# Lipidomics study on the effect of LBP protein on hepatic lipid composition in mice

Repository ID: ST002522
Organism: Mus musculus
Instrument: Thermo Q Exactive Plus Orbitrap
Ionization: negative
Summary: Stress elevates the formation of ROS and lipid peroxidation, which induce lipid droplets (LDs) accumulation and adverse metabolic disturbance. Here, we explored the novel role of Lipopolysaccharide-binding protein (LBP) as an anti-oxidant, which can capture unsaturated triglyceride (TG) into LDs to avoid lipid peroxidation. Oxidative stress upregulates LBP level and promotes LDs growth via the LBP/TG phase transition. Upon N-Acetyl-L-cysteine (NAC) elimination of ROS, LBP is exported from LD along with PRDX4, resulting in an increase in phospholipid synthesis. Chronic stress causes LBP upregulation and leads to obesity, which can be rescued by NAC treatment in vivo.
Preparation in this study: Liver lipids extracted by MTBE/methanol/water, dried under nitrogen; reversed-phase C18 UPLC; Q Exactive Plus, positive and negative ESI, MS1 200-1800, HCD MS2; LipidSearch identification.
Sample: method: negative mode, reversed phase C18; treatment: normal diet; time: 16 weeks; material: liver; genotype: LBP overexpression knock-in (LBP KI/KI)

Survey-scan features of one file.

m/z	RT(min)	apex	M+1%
662.2745	3.14	5.5e4	-
513.3400	3.14	4.5e4	-
434.8691	3.14	4.2e4	-
574.3096	3.16	6.4e4	-
289.1274	3.16	5.2e4	-
275.1482	3.16	4.8e4	-
627.3484	3.23	1.4e5	27
303.1428	3.23	4.4e4	-
253.2155	3.25	4.6e4	-
266.1495	3.27	7.8e4	-
489.1877	3.27	6.9e4	-
371.2180	3.27	6.0e4	-
449.1602	3.27	4.2e4	-
515.1866	3.30	7.2e4	-
301.5400	3.30	4.7e4	-
388.8714	3.32	1.9e5	-
372.8991	3.34	2.6e5	-
692.4476	3.34	1.0e5	51
304.0006	3.34	9.3e4	-
342.2449	3.39	9.3e4	-
365.9707	3.39	8.9e4	-
214.9524	3.39	4.8e4	-
501.9451	3.41	5.0e4	-
554.3798	3.43	6.0e4	-
215.0658	3.43	4.9e4	-
455.2474	3.48	5.5e4	-
650.3621	3.48	4.8e4	-
582.3747	3.50	3.3e5	43
463.2862	3.52	1.8e5	35
477.3014	3.52	6.9e4	38
534.1503	3.52	5.2e4	-
464.3116	3.55	1.6e5	26
465.1876	3.55	9.2e4	27
491.1869	3.55	8.5e4	-
541.1691	3.55	7.4e4	-
347.2182	3.55	4.4e4	-
515.1699	3.57	7.6e4	-
466.1633	3.57	6.8e4	-
514.8308	3.57	4.3e4	-
450.8420	3.62	4.8e4	-
214.9490	3.62	4.6e4	-
402.2988	3.64	5.4e4	-
313.2729	3.66	1.1e5	-
708.4837	3.66	5.7e4	-
494.3224	3.71	2.9e5	30
562.3094	3.71	4.5e4	-
466.3276	3.73	1.2e5	32
215.0237	3.73	4.8e4	-
643.2617	3.75	5.4e4	-
722.4579	3.82	1.4e5	38
446.8435	3.84	4.3e4	-
553.4553	3.87	6.9e4	-
543.4263	3.87	4.2e4	-
635.3623	3.89	6.4e4	-
669.2766	3.91	5.9e4	-
458.8770	4.00	4.2e4	-
316.8851	4.12	1.2e5	-
452.8445	4.12	4.4e4	-
663.2462	4.14	1.0e5	-
550.2793	4.16	2.2e5	30
248.8981	4.16	1.6e5	-
669.2630	4.16	1.0e5	43
468.3002	4.16	8.5e4	-
595.2591	4.16	7.8e4	43
414.8867	4.16	6.8e4	-
523.2597	4.16	6.4e4	-
549.2623	4.16	5.0e4	-
601.2763	4.18	2.0e5	35
731.2330	4.18	6.4e4	-
301.5400	4.18	6.0e4	-
737.2499	4.18	5.8e4	-
799.2192	4.18	5.3e4	-
596.3904	4.23	2.4e5	38
664.3773	4.23	5.7e4	-
330.9190	4.30	5.6e4	-
728.8077	4.32	5.5e4	-
656.8812	4.32	4.2e4	-
482.8734	4.34	6.8e4	-
770.7956	4.34	5.0e4	-
722.4991	4.46	5.4e4	38
518.8288	4.46	5.0e4	-
247.8079	4.48	1.7e5	-
320.8841	4.52	2.9e5	-
524.8455	4.52	1.9e5	-
508.3376	4.52	1.7e5	32
440.8861	4.55	3.6e5	-
644.8475	4.55	1.3e5	-
441.1876	4.55	1.1e5	23
467.1868	4.55	8.8e4	-
424.9086	4.55	7.7e4	-
712.8344	4.55	6.7e4	-
255.2311	4.57	2.6e5	15
491.1699	4.57	8.3e4	32
570.8431	4.57	7.6e4	-
686.8343	4.57	6.2e4	-
442.1636	4.57	6.1e4	-
502.8558	4.57	5.5e4	-
656.8183	4.57	5.3e4	-
415.1889	4.57	5.0e4	-
384.1585	4.57	4.9e4	-
718.7874	4.57	4.6e4	-
467.3172	4.59	2.6e5	27
517.1689	4.59	6.8e4	-
510.1504	4.59	5.5e4	-
612.8310	4.59	5.1e4	-
323.2190	4.59	4.2e4	-
456.8585	4.62	2.3e5	-
592.8335	4.62	1.2e5	-
365.8823	4.62	6.1e4	-
578.1384	4.62	5.3e4	-
536.8191	4.62	5.0e4	-
535.3040	4.62	4.7e4	-
676.7939	4.62	4.3e4	-
508.8730	4.64	2.8e5	-
335.8888	4.64	8.8e4	-
492.8954	4.64	7.8e4	-
582.8162	4.64	4.9e4	-
458.8599	4.64	4.4e4	-
479.3170	4.70	1.3e5	38
430.8587	4.70	6.0e4	-
598.7900	4.70	4.8e4	-
638.8300	4.73	5.5e4	-
576.8606	4.75	1.9e5	-
452.8600	4.75	8.2e4	-
588.8346	4.75	6.0e4	-
586.8162	4.75	5.9e4	-
467.2033	4.77	8.5e4	-
618.8479	4.77	7.6e4	-
543.1845	4.77	5.7e4	-
520.8470	4.77	5.6e4	-
349.2341	4.77	5.2e4	-
214.9488	4.77	4.3e4	-
225.8955	4.77	4.2e4	-
288.9345	4.80	1.6e5	-
493.2027	4.80	7.7e4	-
433.8693	4.80	5.2e4	-
281.2467	4.82	3.8e5	20
498.8462	4.82	8.6e4	-
517.1854	4.82	6.9e4	-
447.9061	4.82	4.8e4	-
550.8607	4.84	7.4e4	-
897.4847	4.84	5.2e4	-
214.9924	4.91	4.7e4	-
722.7902	4.95	4.5e4	-
214.9522	5.00	4.5e4	-
370.2760	5.09	1.3e5	-
514.2811	5.20	3.7e5	31
568.3591	5.20	1.5e5	-
480.3068	5.20	9.5e4	-
472.8306	5.20	8.9e4	-
452.2753	5.20	8.1e4	-
599.3170	5.20	8.0e4	-
540.8181	5.20	7.4e4	-
336.8565	5.20	5.4e4	-
446.8285	5.20	4.7e4	-
252.7759	5.20	4.5e4	-
267.0717	5.22	2.1e5	-
243.0604	5.22	1.4e5	-
215.0306	5.22	1.1e5	-
253.9634	5.22	7.7e4	-
335.0588	5.22	6.7e4	-
262.7670	5.22	4.6e4	-
386.8570	5.22	4.5e4	-
872.4881	5.25	8.9e4	-
923.5009	5.27	3.8e5	61
762.5308	5.27	3.7e5	47
804.5028	5.27	2.5e5	48
945.4824	5.27	7.0e4	58
493.3325	5.27	5.0e4	-
243.0857	5.27	4.5e4	-
257.2103	5.29	5.6e4	-
207.1008	5.29	4.3e4	-
341.3038	5.31	1.5e5	24
302.8968	5.31	4.3e4	-
802.5550	5.36	5.9e4	-
546.8356	5.36	5.8e4	-
478.8487	5.36	5.4e4	-
386.8568	5.36	5.4e4	-
608.8072	5.36	5.2e4	-
326.9012	5.38	2.7e5	-
367.9040	5.38	1.9e5	-
410.8623	5.38	9.8e4	-
429.8742	5.38	5.4e4	-
443.8281	5.38	4.5e4	-
676.7934	5.38	4.2e4	-
494.3585	5.40	7.4e4	-
839.4815	5.43	6.0e4	-
671.2914	5.45	5.5e4	-
650.8002	5.49	4.7e4	-
635.3618	5.52	3.1e5	41
553.4551	5.52	2.4e5	31
570.4453	5.52	1.2e5	-
543.4263	5.52	1.1e5	-
762.5303	5.54	1.4e5	45
606.3794	5.54	5.8e4	-
815.4820	5.56	6.5e4	-
702.8080	5.65	5.8e4	-
590.4426	5.70	5.4e4	-
215.0638	5.70	5.1e4	-
816.4858	5.70	4.2e4	-
786.8384	5.70	4.2e4	-
332.8578	5.74	5.6e4	-
370.8839	5.74	5.4e4	-
400.8449	5.79	5.5e4	-
520.8477	5.79	5.0e4	-
420.9035	5.81	6.3e4	-
653.4603	5.83	4.8e4	-
444.8883	5.85	5.3e4	-
506.8581	5.85	4.3e4	-
624.4217	5.88	6.2e4	-
1001.4730	5.90	2.5e5	48
750.5306	5.90	1.4e5	25
1063.4420	5.90	8.5e4	-
1137.4456	5.90	6.9e4	-
216.3746	5.90	5.6e4	-
433.8701	5.90	4.5e4	-
834.5464	5.92	1.3e5	-
1069.4590	5.92	9.8e4	90
923.4556	5.92	5.6e4	-
447.9062	5.95	5.5e4	-
438.8710	5.97	5.2e4	-
588.6878	5.99	5.5e4	-
301.5412	6.01	9.5e4	-
380.7116	6.01	4.4e4	-
835.5490	6.03	6.9e4	-
590.4432	6.06	6.2e4	-
215.0236	6.06	5.4e4	-
336.9396	6.06	4.7e4	-
673.3895	6.08	2.1e5	36
791.4831	6.08	1.7e5	49
741.3767	6.08	9.5e4	31
375.8755	6.10	6.5e4	-
858.5452	6.10	4.5e4	-
430.9252	6.13	7.7e4	-
404.9267	6.13	4.4e4	-
436.8745	6.17	1.2e5	-
694.4258	6.21	5.0e4	-
215.0236	6.21	4.4e4	-
283.2623	6.24	1.3e5	-
215.0305	6.24	7.5e4	-
634.8212	6.24	7.1e4	-
469.2186	6.24	6.9e4	-
289.8835	6.24	6.6e4	-
582.8775	6.26	2.4e5	-
867.5140	6.26	1.9e5	58
371.8984	6.26	7.9e4	-
443.8626	6.26	7.9e4	-
404.8793	6.26	6.7e4	-
229.8724	6.26	6.6e4	-
913.5773	6.26	5.8e4	-
495.2178	6.26	5.7e4	-
879.4997	6.26	5.3e4	-
545.1994	6.26	4.9e4	-
724.8044	6.26	4.7e4	-
514.8898	6.28	3.9e5	13
915.5937	6.28	1.4e5	58
961.6007	6.28	1.4e5	49
368.8867	6.28	1.3e5	-
510.8783	6.28	9.6e4	-
951.5713	6.28	9.6e4	81
402.8823	6.28	9.4e4	-
578.8655	6.28	7.7e4	-
379.9192	6.28	6.8e4	-
1043.5060	6.28	5.9e4	-
393.8912	6.28	5.5e4	-
468.8322	6.28	5.4e4	-
602.4431	6.33	2.3e5	44
579.3868	6.33	1.3e5	44
560.4323	6.33	1.3e5	-
308.9140	6.33	7.3e4	-
506.8588	6.33	4.7e4	-
885.4853	6.35	2.6e5	51
953.4729	6.35	1.2e5	53
1021.4612	6.35	6.9e4	-
384.8726	6.39	9.5e4	-
860.5612	6.39	4.3e4	-
923.5005	6.42	1.0e5	51
660.8204	6.42	8.7e4	-
855.4982	6.42	4.8e4	-
203.0584	6.44	1.0e5	-
376.9010	6.44	6.2e4	-
505.3295	6.46	2.1e5	43
468.8936	6.46	1.1e5	-
587.2366	6.46	9.0e4	-
790.5617	6.49	1.7e5	46
526.8646	6.49	4.8e4	-
513.3399	6.49	4.3e4	-
832.5339	6.51	2.5e5	60
900.5206	6.51	7.5e4	64
650.7961	6.51	4.6e4	-
214.9526	6.51	4.5e4	-
232.9129	6.53	6.3e4	-
588.8206	6.53	4.6e4	-
650.8646	6.55	1.3e5	-
384.8592	6.55	1.2e5	-
458.8770	6.55	7.0e4	-
217.1059	6.55	4.5e4	-
560.8826	6.55	4.5e4	-
249.9621	6.55	4.4e4	-
608.8067	6.55	4.2e4	-
566.8339	6.57	8.0e4	-
279.8548	6.57	6.0e4	-
793.4981	6.62	2.3e5	45
588.8346	6.62	4.7e4	-
300.9000	6.64	8.5e4	-
935.5008	6.64	7.5e4	58
843.5137	6.66	1.5e5	54
854.4930	6.66	1.3e5	-
294.9513	6.66	1.2e5	-
691.4250	6.66	6.5e4	-
609.5178	6.66	6.2e4	-
829.4819	6.66	4.8e4	-
530.8629	6.69	1.9e5	-
314.9305	6.69	4.3e4	-
819.5131	6.71	7.1e4	-
572.8499	6.73	9.3e4	-
556.8775	6.73	7.7e4	-
805.4818	6.73	5.3e4	-
616.4583	6.75	8.6e4	-
778.4985	6.75	6.7e4	-
213.0134	6.75	5.0e4	-
452.8449	6.78	5.4e4	-
225.9582	6.78	4.6e4	-
395.9056	6.78	4.2e4	-
769.4990	6.80	2.4e5	57
498.9124	6.80	5.4e4	-
836.5608	6.80	5.3e4	-
363.9404	6.80	4.5e4	-
818.5505	6.82	5.8e4	-
546.8356	6.82	4.2e4	-
905.5138	6.84	1.9e5	51
238.9299	6.84	1.1e5	-
514.8158	6.84	4.3e4	-
276.7973	6.87	1.9e5	-
390.8895	6.87	9.5e4	-
400.9065	6.87	8.1e4	-
404.9268	6.87	5.7e4	-
522.3896	6.87	4.2e4	-
901.5392	6.89	5.9e4	-
734.8252	6.89	5.9e4	-
692.8517	6.89	5.7e4	-
822.5240	6.89	5.0e4	-
640.8374	6.91	7.2e4	-
332.9196	6.91	7.1e4	-
262.8780	6.91	7.0e4	-
240.9267	6.91	5.1e4	-
618.4743	6.93	2.8e5	36
666.8376	6.93	9.2e4	-
507.8726	6.93	5.4e4	-
306.9170	6.96	1.6e5	-
215.0237	6.96	6.3e4	-
488.8904	6.96	6.0e4	-
792.7917	6.96	5.0e4	-
317.9492	6.96	5.0e4	-
588.8946	6.98	1.9e5	-
211.8809	6.98	1.8e5	-
899.4859	6.98	7.0e4	-
588.6875	6.98	6.2e4	-
796.5111	6.98	5.4e4	-
310.8557	6.98	4.7e4	-
830.4939	7.00	1.4e5	-
869.5294	7.00	1.0e5	84
718.8514	7.00	6.5e4	-
708.8246	7.00	5.1e4	-
262.7670	7.00	4.6e4	-
520.9068	7.03	2.9e5	-
621.4333	7.03	4.4e4	-
462.8757	7.05	2.4e5	-
536.8807	7.05	8.7e4	-
604.8059	7.05	5.5e4	-
244.8863	7.05	4.7e4	-
604.8686	7.07	7.0e4	-
624.8649	7.07	6.9e4	-
949.5012	7.07	6.7e4	73
656.8817	7.09	9.6e4	-
923.4870	7.09	8.4e4	-
616.4585	7.09	6.8e4	-
380.7116	7.09	6.1e4	-
656.8167	7.09	5.3e4	-
271.1534	7.09	4.9e4	-
362.9386	7.12	1.7e5	-
862.5776	7.12	7.4e4	63
822.5249	7.14	2.9e5	42
254.9150	7.14	2.0e5	-
890.5108	7.14	5.9e4	-
214.9923	7.14	5.4e4	-
724.8684	7.14	4.6e4	-
850.5410	7.16	1.7e5	57
598.8506	7.16	1.6e5	-
704.4469	7.16	1.4e5	-
872.5409	7.16	1.4e5	62
734.4582	7.16	5.6e4	-
646.8527	7.16	5.3e4	-
887.5007	7.21	2.9e5	45
842.5515	7.21	7.0e4	-
955.4888	7.23	1.1e5	60
301.5441	7.23	1.0e5	-
925.5030	7.23	8.7e4	-
453.9232	7.23	5.0e4	-
780.4784	7.25	1.3e5	52
